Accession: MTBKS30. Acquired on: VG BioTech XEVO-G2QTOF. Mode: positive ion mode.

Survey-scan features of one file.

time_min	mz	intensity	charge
12.09	326.377	1.6e2	-
12.11	365.167	3.0e2	-
12.11	180.990	2.2e2	-
12.11	236.142	2.1e2	-
12.11	486.367	1.5e2	-
12.11	472.431	1.2e2	-
12.11	231.101	3.6e2	-
12.11	347.188	2.1e2	-
12.11	375.219	1.5e2	-
12.11	158.119	1.5e2	-
12.11	336.049	1.3e2	-
12.12	234.968	3.3e2	-
12.12	363.156	2.3e2	-
12.12	102.091	2.1e2	-
12.12	184.992	1.5e2	-
12.12	109.521	1.4e2	-
12.12	235.137	1.2e2	-
12.14	236.145	3.2e2	-
12.14	122.925	2.4e2	-
12.14	187.128	1.4e2	-
12.14	597.513	1.2e2	-
12.15	233.079	3.5e2	-
12.15	365.177	2.7e2	-
12.15	397.172	2.0e2	-
12.16	191.958	2.1e2	-
12.16	732.149	1.2e2	-
12.17	235.182	1.6e2	-
12.17	240.165	1.3e2	-
12.17	273.165	1.3e2	-
12.17	281.113	1.2e2	-
12.21	128.107	4.1e2	-
12.21	89.502	1.6e2	-
12.21	385.195	1.4e2	-
12.21	365.125	1.3e2	-
12.21	111.092	1.3e2	-
12.22	187.125	3.5e2	-
12.22	765.524	1.2e2	-
12.23	367.195	2.1e2	-
12.23	86.079	1.7e2	-
12.23	100.077	1.2e2	-
